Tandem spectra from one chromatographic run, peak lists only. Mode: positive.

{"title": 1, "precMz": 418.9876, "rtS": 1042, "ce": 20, "mzs": [90.977, 104.993, 105.997, 172.981, 186.996, 188.001, 254.983, 268.999, 270.003], "intensities": [74, 1000, 28, 99, 530, 27, 287, 424, 30]}

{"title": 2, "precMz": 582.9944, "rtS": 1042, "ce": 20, "mzs": [104.993, 186.996, 254.983, 268.998, 270.001, 351.002, 418.990, 433.006, 500.994, 515.010], "intensities": [177, 309, 333, 1000, 57, 57, 373, 321, 255, 128]}

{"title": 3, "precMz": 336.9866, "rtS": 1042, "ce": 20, "mzs": [90.977, 104.993, 105.997, 172.981, 186.996, 254.983, 268.999], "intensities": [121, 1000, 28, 117, 319, 146, 106]}

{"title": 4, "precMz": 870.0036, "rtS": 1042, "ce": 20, "mzs": [269.000, 350.999, 433.007, 500.994, 515.011, 516.013, 597.016, 679.014, 761.020, 843.024], "intensities": [614, 150, 704, 139, 1000, 123, 364, 303, 165, 182]}

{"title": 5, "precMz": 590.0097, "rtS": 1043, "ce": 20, "mzs": [104.992, 186.996, 254.981, 268.998, 270.001, 351.001, 418.989, 433.005, 500.994, 515.009], "intensities": [236, 316, 165, 1000, 54, 132, 148, 374, 159, 295]}

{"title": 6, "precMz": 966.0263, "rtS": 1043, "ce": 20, "mzs": [268.999, 433.006, 515.012, 516.012, 597.014, 679.017, 761.020, 843.027, 844.021, 925.024], "intensities": [242, 434, 1000, 152, 506, 391, 360, 360, 107, 251]}

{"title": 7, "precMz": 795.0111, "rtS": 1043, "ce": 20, "mzs": [268.998, 351.000, 418.990, 433.005, 500.995, 515.008, 582.994, 597.010, 679.014, 761.016], "intensities": [903, 238, 231, 938, 415, 1000, 186, 348, 267, 185]}

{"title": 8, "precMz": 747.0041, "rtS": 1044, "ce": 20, "mzs": [268.999, 351.002, 418.989, 433.006, 500.996, 515.009, 582.997, 597.013, 665.002, 747.004], "intensities": [1000, 198, 494, 891, 448, 591, 499, 312, 208, 293]}

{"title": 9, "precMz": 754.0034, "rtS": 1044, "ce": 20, "mzs": [186.997, 268.998, 351.002, 418.989, 433.006, 500.994, 515.010, 597.011, 665.001, 679.013], "intensities": [132, 1000, 209, 201, 883, 337, 995, 246, 145, 212]}

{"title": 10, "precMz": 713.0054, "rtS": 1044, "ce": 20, "mzs": [186.996, 254.982, 268.998, 351.002, 418.991, 433.005, 500.992, 515.009, 597.017, 679.017], "intensities": [156, 120, 1000, 206, 183, 683, 250, 681, 177, 109]}

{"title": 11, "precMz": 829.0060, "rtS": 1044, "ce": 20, "mzs": [268.999, 418.993, 433.006, 500.996, 515.009, 582.994, 597.007, 665.004, 679.020, 829.006], "intensities": [421, 267, 648, 640, 1000, 146, 148, 423, 219, 526]}

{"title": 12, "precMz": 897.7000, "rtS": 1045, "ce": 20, "mzs": [268.998, 433.005, 515.010, 516.013, 597.014, 679.012, 761.018, 843.024], "intensities": [425, 506, 1000, 188, 399, 406, 199, 350]}

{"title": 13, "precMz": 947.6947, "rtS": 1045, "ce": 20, "mzs": [269.000, 433.004, 500.991, 515.012, 516.010, 597.013, 679.014, 761.015, 843.020, 925.020], "intensities": [529, 741, 219, 1000, 174, 422, 358, 209, 413, 204]}

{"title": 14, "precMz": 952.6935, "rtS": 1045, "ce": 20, "mzs": [268.997, 433.005, 515.009, 597.010, 679.015, 761.018, 843.020], "intensities": [547, 568, 1000, 385, 381, 281, 284]}

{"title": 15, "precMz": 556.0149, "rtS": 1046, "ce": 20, "mzs": [104.993, 186.996, 188.000, 268.998, 270.001, 351.001, 433.006, 434.009, 515.009, 516.013], "intensities": [371, 478, 20, 1000, 71, 95, 389, 47, 338, 47]}

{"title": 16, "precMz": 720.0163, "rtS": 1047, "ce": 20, "mzs": [104.993, 186.996, 268.999, 351.002, 433.006, 434.009, 515.009, 516.014, 597.011, 679.013], "intensities": [90, 166, 948, 180, 950, 89, 1000, 141, 276, 166]}

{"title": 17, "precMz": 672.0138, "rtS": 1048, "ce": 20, "mzs": [104.993, 186.997, 254.984, 268.998, 351.001, 418.989, 433.005, 500.993, 515.008, 597.010], "intensities": [124, 192, 118, 1000, 148, 145, 598, 193, 542, 112]}

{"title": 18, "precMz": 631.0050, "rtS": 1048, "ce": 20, "mzs": [104.993, 186.996, 254.982, 268.999, 270.004, 351.002, 418.991, 433.006, 500.994, 515.010], "intensities": [162, 234, 130, 1000, 82, 121, 122, 433, 181, 314]}

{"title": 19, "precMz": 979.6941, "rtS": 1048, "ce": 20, "mzs": [268.997, 433.007, 515.009, 516.013, 597.010, 679.016, 761.018, 843.023, 925.030], "intensities": [456, 481, 1000, 209, 375, 393, 267, 332, 256]}

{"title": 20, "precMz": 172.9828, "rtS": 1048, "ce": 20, "mzs": [70.065, 90.977, 104.992], "intensities": [489, 993, 1000]}

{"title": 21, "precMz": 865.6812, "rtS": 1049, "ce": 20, "mzs": [268.998, 351.002, 433.006, 500.992, 515.011, 516.017, 597.009, 679.013, 761.020, 843.024], "intensities": [565, 120, 696, 194, 1000, 170, 350, 266, 184, 213]}

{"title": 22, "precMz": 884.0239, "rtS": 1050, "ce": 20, "mzs": [268.998, 351.002, 433.006, 434.009, 515.009, 516.012, 597.011, 679.015, 761.014, 843.021], "intensities": [326, 92, 494, 72, 1000, 132, 348, 362, 274, 211]}

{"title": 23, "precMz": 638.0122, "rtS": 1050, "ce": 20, "mzs": [104.993, 186.996, 268.998, 270.003, 351.001, 433.005, 434.009, 515.009, 516.014, 597.012], "intensities": [162, 259, 1000, 73, 130, 573, 66, 502, 72, 169]}

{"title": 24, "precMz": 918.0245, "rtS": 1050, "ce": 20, "mzs": [268.998, 433.006, 500.992, 515.009, 516.014, 597.011, 679.017, 761.017, 829.003, 843.019], "intensities": [333, 616, 197, 1000, 148, 293, 305, 163, 142, 236]}

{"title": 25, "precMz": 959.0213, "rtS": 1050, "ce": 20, "mzs": [268.997, 433.005, 500.988, 515.009, 516.012, 597.009, 679.015, 747.000, 761.019, 843.021], "intensities": [402, 772, 229, 1000, 204, 425, 386, 181, 344, 386]}

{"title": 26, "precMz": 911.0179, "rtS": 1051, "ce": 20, "mzs": [268.997, 433.005, 500.994, 515.012, 582.995, 597.010, 664.997, 679.019, 746.998, 911.013], "intensities": [337, 612, 478, 1000, 537, 480, 271, 298, 307, 570]}

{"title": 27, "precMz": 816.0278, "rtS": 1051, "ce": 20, "mzs": [268.999, 433.004, 434.006, 515.009, 516.017, 597.013, 598.020, 679.017, 761.018], "intensities": [779, 797, 115, 1000, 144, 332, 108, 261, 170]}

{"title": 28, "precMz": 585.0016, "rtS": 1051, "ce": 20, "mzs": [104.993, 186.996, 254.982, 268.998, 270.002, 418.990, 419.993, 433.006, 500.993, 515.009], "intensities": [178, 333, 317, 1000, 61, 280, 50, 312, 240, 93]}

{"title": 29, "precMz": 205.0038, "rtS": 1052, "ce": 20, "mzs": [104.993], "intensities": [1000]}

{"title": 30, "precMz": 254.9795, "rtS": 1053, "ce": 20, "mzs": [90.977, 104.993, 105.997, 172.981, 186.995], "intensities": [252, 1000, 17, 41, 58]}

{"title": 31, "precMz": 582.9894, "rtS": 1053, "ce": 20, "mzs": [104.993, 186.997, 254.983, 268.998, 270.002, 351.002, 418.989, 433.006, 500.993, 515.011], "intensities": [187, 321, 291, 1000, 55, 45, 300, 332, 289, 138]}

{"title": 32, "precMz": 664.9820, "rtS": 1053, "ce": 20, "mzs": [186.996, 254.983, 268.999, 270.003, 351.003, 418.990, 433.006, 500.995, 515.009, 582.997], "intensities": [117, 228, 1000, 91, 157, 251, 431, 689, 454, 102]}

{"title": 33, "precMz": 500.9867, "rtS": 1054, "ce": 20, "mzs": [104.993, 172.981, 186.996, 254.983, 268.998, 270.002, 336.986, 351.001, 418.992, 433.006], "intensities": [561, 96, 714, 400, 1000, 54, 77, 83, 337, 177]}

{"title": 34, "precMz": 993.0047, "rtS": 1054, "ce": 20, "mzs": [433.008, 500.994, 515.009, 597.010, 664.999, 679.018, 746.997, 761.016, 829.007, 993.012], "intensities": [360, 414, 1000, 470, 454, 464, 383, 255, 420, 801]}

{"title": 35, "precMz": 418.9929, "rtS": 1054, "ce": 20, "mzs": [90.977, 104.993, 105.996, 172.981, 186.996, 188.000, 254.982, 255.986, 268.999, 270.003], "intensities": [64, 1000, 20, 104, 526, 24, 274, 24, 477, 31]}

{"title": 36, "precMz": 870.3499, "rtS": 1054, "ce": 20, "mzs": [268.998, 351.003, 433.005, 500.993, 515.010, 516.015, 597.016, 679.015, 761.023, 843.015], "intensities": [527, 132, 657, 140, 1000, 138, 392, 309, 150, 226]}

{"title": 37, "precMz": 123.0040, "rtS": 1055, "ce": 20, "mzs": [81.031], "intensities": [1000]}

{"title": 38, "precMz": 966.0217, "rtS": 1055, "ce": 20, "mzs": [268.998, 433.004, 515.009, 516.016, 597.013, 679.012, 761.018, 843.019, 925.022, 966.030], "intensities": [302, 492, 1000, 152, 533, 475, 315, 394, 332, 126]}

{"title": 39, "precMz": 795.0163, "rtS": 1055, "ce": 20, "mzs": [268.997, 351.000, 418.988, 433.006, 500.993, 515.009, 582.996, 597.012, 664.999, 679.013], "intensities": [946, 145, 210, 1000, 351, 973, 147, 348, 198, 241]}

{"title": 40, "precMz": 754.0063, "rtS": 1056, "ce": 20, "mzs": [186.996, 268.998, 351.003, 418.989, 433.007, 500.994, 515.010, 582.999, 597.014, 679.015], "intensities": [157, 1000, 174, 161, 875, 345, 989, 151, 256, 161]}

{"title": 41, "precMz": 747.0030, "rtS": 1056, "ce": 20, "mzs": [268.998, 351.002, 418.990, 433.006, 500.995, 515.010, 582.996, 597.015, 664.994, 747.005], "intensities": [1000, 191, 478, 783, 406, 567, 556, 266, 195, 288]}

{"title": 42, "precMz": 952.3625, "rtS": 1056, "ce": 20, "mzs": [268.999, 433.004, 515.011, 516.010, 597.017, 679.015, 761.023, 843.018], "intensities": [454, 569, 1000, 176, 460, 376, 221, 224]}

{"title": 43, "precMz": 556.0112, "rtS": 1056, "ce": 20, "mzs": [104.993, 186.996, 187.999, 268.998, 270.002, 351.002, 433.005, 434.009, 515.009, 516.013], "intensities": [372, 494, 28, 1000, 63, 102, 390, 50, 311, 43]}

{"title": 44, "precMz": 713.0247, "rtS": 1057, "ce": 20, "mzs": [186.996, 254.983, 268.998, 351.003, 418.990, 433.005, 500.994, 515.010, 597.012, 679.018], "intensities": [172, 108, 1000, 136, 221, 682, 211, 626, 135, 126]}

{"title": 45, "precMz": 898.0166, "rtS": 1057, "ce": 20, "mzs": [268.998, 433.008, 515.009, 516.011, 597.013, 679.013, 761.012, 843.026], "intensities": [386, 533, 1000, 160, 373, 308, 182, 225]}

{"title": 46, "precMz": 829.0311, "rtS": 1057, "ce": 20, "mzs": [269.000, 351.001, 418.990, 433.006, 500.994, 515.009, 516.014, 583.000, 597.009, 664.999], "intensities": [415, 141, 247, 645, 604, 1000, 185, 148, 199, 302]}

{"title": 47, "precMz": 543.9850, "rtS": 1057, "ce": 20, "mzs": [104.993, 186.996, 254.982, 268.998, 351.002, 418.993, 433.010, 500.994, 515.011], "intensities": [395, 475, 151, 1000, 111, 142, 323, 116, 239]}

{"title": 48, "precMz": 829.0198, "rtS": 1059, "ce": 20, "mzs": [268.999, 350.999, 418.991, 433.006, 500.993, 515.010, 516.011, 582.998, 664.999, 679.011], "intensities": [354, 193, 301, 839, 783, 1000, 210, 182, 366, 187]}

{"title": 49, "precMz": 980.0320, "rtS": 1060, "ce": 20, "mzs": [269.000, 433.007, 515.011, 597.013, 679.016, 761.018, 843.016], "intensities": [239, 552, 1000, 309, 340, 220, 218]}

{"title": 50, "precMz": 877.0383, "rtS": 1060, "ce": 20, "mzs": [268.999, 433.007, 500.995, 515.012, 582.996, 597.013, 665.002, 679.016, 761.021, 843.027], "intensities": [487, 610, 206, 1000, 175, 405, 130, 408, 226, 153]}

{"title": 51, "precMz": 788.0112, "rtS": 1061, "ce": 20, "mzs": [186.997, 268.999, 433.007, 434.009, 500.995, 515.011, 516.016, 582.997, 597.009, 679.016], "intensities": [152, 763, 841, 152, 163, 1000, 205, 132, 241, 291]}

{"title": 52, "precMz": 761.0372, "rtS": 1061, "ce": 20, "mzs": [186.997, 268.999, 351.001, 433.006, 434.009, 515.010, 516.012, 597.013, 598.016, 679.015], "intensities": [99, 832, 172, 1000, 112, 942, 121, 650, 124, 245]}

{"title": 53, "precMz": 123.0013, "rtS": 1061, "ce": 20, "mzs": [81.031], "intensities": [1000]}

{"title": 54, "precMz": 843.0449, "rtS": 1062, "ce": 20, "mzs": [268.998, 351.002, 433.005, 434.008, 515.010, 516.013, 597.013, 679.015, 680.015, 761.016], "intensities": [205, 80, 490, 60, 1000, 130, 215, 378, 60, 99]}

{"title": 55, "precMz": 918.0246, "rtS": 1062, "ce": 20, "mzs": [268.998, 351.001, 433.006, 500.993, 515.009, 597.012, 679.014, 761.018, 829.009, 843.020], "intensities": [324, 110, 548, 244, 1000, 303, 324, 227, 186, 222]}

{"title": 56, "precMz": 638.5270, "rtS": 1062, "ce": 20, "mzs": [104.993, 186.996, 268.998, 270.001, 351.001, 433.005, 434.008, 515.009, 516.011, 597.012], "intensities": [176, 282, 1000, 65, 119, 580, 63, 540, 76, 136]}

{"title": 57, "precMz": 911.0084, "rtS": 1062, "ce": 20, "mzs": [268.998, 418.989, 433.004, 500.993, 515.009, 582.994, 597.012, 665.002, 679.016, 911.015], "intensities": [431, 305, 766, 550, 1000, 248, 413, 340, 259, 597]}

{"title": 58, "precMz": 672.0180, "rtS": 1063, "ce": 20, "mzs": [104.993, 186.995, 254.983, 268.998, 351.002, 418.988, 433.005, 500.993, 515.010, 597.011], "intensities": [123, 203, 125, 1000, 180, 207, 582, 241, 559, 93]}

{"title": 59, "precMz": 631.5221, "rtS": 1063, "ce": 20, "mzs": [104.993, 186.996, 254.982, 268.998, 351.001, 418.991, 433.006, 500.994, 515.010, 597.012], "intensities": [191, 237, 101, 1000, 169, 139, 521, 184, 437, 99]}

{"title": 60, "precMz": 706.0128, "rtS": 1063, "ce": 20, "mzs": [104.993, 186.996, 268.998, 351.002, 418.988, 433.006, 500.992, 515.009, 597.011, 679.020], "intensities": [110, 226, 1000, 125, 108, 579, 174, 564, 159, 118]}

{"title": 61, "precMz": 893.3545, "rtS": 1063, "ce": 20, "mzs": [268.998, 433.006, 515.009, 597.010, 679.016, 843.020], "intensities": [498, 552, 1000, 270, 380, 186]}

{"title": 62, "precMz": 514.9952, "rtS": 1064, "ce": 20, "mzs": [104.993, 186.996, 188.000, 268.999, 270.002, 271.004, 351.002, 433.006, 434.009, 435.010], "intensities": [492, 773, 36, 1000, 66, 13, 109, 322, 37, 11]}

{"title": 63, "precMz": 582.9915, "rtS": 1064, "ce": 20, "mzs": [104.993, 186.996, 254.982, 268.998, 270.001, 351.001, 418.990, 433.004, 500.993, 515.009], "intensities": [188, 392, 372, 1000, 62, 62, 363, 296, 313, 117]}

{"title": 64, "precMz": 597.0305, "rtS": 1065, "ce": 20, "mzs": [104.993, 186.996, 188.000, 268.998, 270.001, 351.001, 433.005, 434.010, 515.010, 516.013], "intensities": [148, 326, 16, 1000, 67, 60, 384, 45, 294, 45]}

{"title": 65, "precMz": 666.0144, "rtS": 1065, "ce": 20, "mzs": [104.992, 186.997, 254.983, 268.998, 351.002, 418.990, 433.005, 500.994, 501.996, 515.010], "intensities": [104, 148, 212, 1000, 158, 256, 347, 528, 72, 382]}

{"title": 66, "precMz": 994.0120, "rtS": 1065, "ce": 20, "mzs": [433.005, 500.993, 515.010, 597.012, 664.997, 679.014, 747.000, 829.006, 911.018, 994.019], "intensities": [478, 413, 1000, 262, 366, 490, 176, 437, 169, 166]}

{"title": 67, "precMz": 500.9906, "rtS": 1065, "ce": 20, "mzs": [104.993, 172.981, 186.996, 254.983, 268.998, 270.001, 336.985, 351.002, 418.990, 433.008], "intensities": [522, 88, 755, 413, 1000, 57, 76, 84, 291, 176]}

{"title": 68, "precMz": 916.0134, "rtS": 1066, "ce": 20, "mzs": [269.000, 433.005, 500.999, 515.009, 516.012, 597.011, 664.996, 679.015, 829.006, 843.020], "intensities": [486, 659, 176, 1000, 154, 399, 153, 308, 219, 318]}

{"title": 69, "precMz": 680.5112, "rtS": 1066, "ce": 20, "mzs": [104.993, 186.996, 268.998, 270.002, 351.002, 433.005, 434.010, 515.009, 516.013, 597.012], "intensities": [67, 135, 1000, 71, 147, 565, 66, 829, 118, 106]}

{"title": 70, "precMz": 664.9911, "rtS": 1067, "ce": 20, "mzs": [186.995, 254.983, 268.999, 351.000, 418.989, 433.006, 500.994, 501.996, 515.008, 582.997], "intensities": [157, 223, 1000, 147, 252, 397, 492, 102, 405, 92]}

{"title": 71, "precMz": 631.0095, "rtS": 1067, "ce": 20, "mzs": [104.993, 186.995, 254.982, 268.998, 351.002, 418.989, 433.006, 500.994, 515.008, 597.014], "intensities": [169, 235, 158, 1000, 112, 149, 452, 153, 364, 102]}

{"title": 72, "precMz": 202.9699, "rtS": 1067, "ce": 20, "mzs": [104.993], "intensities": [1000]}

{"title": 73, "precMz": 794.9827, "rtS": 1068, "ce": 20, "mzs": [254.983, 268.999, 351.000, 433.006, 500.994, 515.009, 516.014, 582.995, 597.013, 679.014], "intensities": [148, 814, 159, 762, 304, 1000, 155, 137, 318, 212]}

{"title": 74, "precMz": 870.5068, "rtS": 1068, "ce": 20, "mzs": [268.999, 433.006, 500.995, 515.009, 597.013, 679.016, 843.024], "intensities": [464, 744, 232, 1000, 293, 270, 181]}

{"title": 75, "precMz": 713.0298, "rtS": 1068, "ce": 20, "mzs": [186.996, 254.985, 268.998, 351.001, 418.992, 433.006, 500.993, 515.009, 516.011, 597.012], "intensities": [152, 99, 1000, 157, 194, 717, 244, 541, 112, 157]}

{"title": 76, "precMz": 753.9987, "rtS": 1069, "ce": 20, "mzs": [268.999, 351.004, 418.990, 433.005, 500.993, 515.010, 516.013, 597.010, 665.003, 679.016], "intensities": [988, 221, 204, 966, 320, 1000, 141, 305, 169, 195]}

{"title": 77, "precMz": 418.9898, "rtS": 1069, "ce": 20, "mzs": [90.977, 104.993, 172.981, 186.996, 187.999, 254.983, 255.986, 268.999, 270.002], "intensities": [78, 1000, 91, 523, 30, 296, 25, 425, 36]}

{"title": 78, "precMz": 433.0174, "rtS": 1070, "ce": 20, "mzs": [104.993, 105.996, 186.996, 188.000, 268.998, 270.001, 351.002], "intensities": [1000, 23, 582, 25, 592, 39, 13]}

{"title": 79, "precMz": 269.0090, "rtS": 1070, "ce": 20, "mzs": [104.993, 105.996, 186.996], "intensities": [1000, 22, 95]}

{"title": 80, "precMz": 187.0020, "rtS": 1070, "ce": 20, "mzs": [104.993, 105.996], "intensities": [1000, 27]}

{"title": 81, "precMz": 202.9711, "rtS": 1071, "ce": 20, "mzs": [104.993], "intensities": [1000]}

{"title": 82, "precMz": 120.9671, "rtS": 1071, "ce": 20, "mzs": [81.031], "intensities": [1000]}

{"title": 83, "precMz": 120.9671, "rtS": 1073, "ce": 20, "mzs": [81.031], "intensities": [1000]}

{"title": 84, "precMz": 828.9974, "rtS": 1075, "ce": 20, "mzs": [268.998, 418.988, 433.007, 500.993, 515.010, 516.011, 597.015, 665.001, 679.015, 829.007], "intensities": [464, 300, 656, 683, 1000, 180, 204, 343, 173, 496]}

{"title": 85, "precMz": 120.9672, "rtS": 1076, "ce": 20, "mzs": [81.031], "intensities": [1000]}

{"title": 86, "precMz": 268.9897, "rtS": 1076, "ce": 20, "mzs": [104.993, 105.996, 186.996], "intensities": [1000, 20, 95]}

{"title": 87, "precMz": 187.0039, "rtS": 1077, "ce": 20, "mzs": [104.993, 105.996, 123.004], "intensities": [1000, 23, 10]}

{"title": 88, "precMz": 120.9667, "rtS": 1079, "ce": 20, "mzs": [81.031], "intensities": [1000]}

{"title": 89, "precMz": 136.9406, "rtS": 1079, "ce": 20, "mzs": [81.031], "intensities": [1000]}

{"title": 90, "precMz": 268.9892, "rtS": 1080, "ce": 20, "mzs": [104.993, 105.996, 186.997], "intensities": [1000, 24, 97]}

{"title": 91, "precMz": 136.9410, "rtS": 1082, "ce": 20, "mzs": [81.032], "intensities": [1000]}

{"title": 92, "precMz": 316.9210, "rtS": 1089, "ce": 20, "mzs": [136.941], "intensities": [1000]}

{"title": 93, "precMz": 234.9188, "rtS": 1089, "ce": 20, "mzs": [136.942], "intensities": [1000]}

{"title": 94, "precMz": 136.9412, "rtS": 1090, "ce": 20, "mzs": [81.031], "intensities": [1000]}

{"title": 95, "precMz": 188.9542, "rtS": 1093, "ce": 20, "mzs": [104.993, 105.996], "intensities": [1000, 35]}

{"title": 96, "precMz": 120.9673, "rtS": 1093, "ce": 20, "mzs": [81.032], "intensities": [1000]}

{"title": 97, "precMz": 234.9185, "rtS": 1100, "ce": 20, "mzs": [136.942], "intensities": [1000]}

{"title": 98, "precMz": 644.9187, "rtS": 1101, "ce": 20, "mzs": [136.941, 218.943, 284.970, 300.945, 316.921, 464.952, 466.913, 480.928, 546.954, 562.934], "intensities": [627, 370, 323, 1000, 490, 567, 238, 526, 354, 350]}

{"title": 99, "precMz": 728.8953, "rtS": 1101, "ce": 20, "mzs": [136.942, 284.972, 300.946, 316.917, 464.953, 562.932], "intensities": [364, 438, 1000, 333, 585, 670]}

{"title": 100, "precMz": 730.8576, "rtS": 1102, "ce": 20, "mzs": [300.947, 316.923], "intensities": [901, 1000]}

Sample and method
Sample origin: Homo sapiens
Mass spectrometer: Bruker Impact II QqTOF
Sample: clinical group: compensated NAFLD-related cirrhosis; method: HILIC; SeQuant ZIC-pHILIC Column; Bruker Impact II QqTOF; material: serum; chromatography: HILIC; SeQuant ZIC-pHILIC Column
Title: Cirrhosis-related metabolomics study
Accession: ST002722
